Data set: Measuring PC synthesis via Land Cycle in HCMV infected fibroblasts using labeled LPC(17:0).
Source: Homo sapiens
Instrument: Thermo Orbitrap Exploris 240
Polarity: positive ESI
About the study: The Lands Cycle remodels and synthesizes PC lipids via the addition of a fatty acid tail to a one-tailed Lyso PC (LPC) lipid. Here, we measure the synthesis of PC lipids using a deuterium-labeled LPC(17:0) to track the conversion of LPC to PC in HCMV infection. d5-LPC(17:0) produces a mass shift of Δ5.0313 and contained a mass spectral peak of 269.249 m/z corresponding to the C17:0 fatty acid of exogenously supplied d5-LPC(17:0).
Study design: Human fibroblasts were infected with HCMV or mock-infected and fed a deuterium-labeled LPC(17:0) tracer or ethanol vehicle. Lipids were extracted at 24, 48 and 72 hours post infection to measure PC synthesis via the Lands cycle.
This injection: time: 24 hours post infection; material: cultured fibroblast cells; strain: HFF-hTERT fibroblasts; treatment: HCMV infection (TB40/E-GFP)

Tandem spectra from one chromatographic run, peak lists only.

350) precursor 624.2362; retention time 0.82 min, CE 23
strong (>30%): 65.986 72.029 145.943 178.863 290.723 451.887 599.461

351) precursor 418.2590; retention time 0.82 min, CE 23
strong (>30%): 60.045 74.979 184.003 228.965 241.847 410.868

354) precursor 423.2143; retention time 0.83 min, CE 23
strong (>30%): 423.214
medium (5-30%): 63.020 112.073 352.782

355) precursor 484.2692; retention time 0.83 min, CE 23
strong (>30%): 203.086 484.274
medium (5-30%): 58.894 69.923 97.861 97.985 228.961 245.808

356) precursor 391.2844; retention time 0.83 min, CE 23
strong (>30%): 105.046 139.151 228.962 328.901

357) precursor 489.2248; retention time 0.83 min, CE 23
strong (>30%): 489.225
medium (5-30%): 52.926 54.078 93.866 97.879 143.924 171.873 228.967 473.260 480.515

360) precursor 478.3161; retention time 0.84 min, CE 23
strong (>30%): 52.904 57.987 58.922 58.945 85.104 125.830 166.955 270.206 292.366 386.079 400.995 406.278 446.399

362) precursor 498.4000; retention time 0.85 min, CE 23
strong (>30%): 202.089 228.966
medium (5-30%): 57.918 121.098 330.113 381.705

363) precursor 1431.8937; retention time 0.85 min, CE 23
strong (>30%): 202.089 221.116 228.110 280.001 309.230 327.254 360.739 372.311 374.085 1250.082

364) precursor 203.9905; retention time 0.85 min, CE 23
strong (>30%): 203.990
medium (5-30%): 61.087 131.100

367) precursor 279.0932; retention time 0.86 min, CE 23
strong (>30%): 279.093
medium (5-30%): 86.121 177.140 193.898 228.969 275.787

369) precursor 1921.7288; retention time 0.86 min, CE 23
strong (>30%): 263.013 359.021 365.857 955.878 1114.384 1576.876
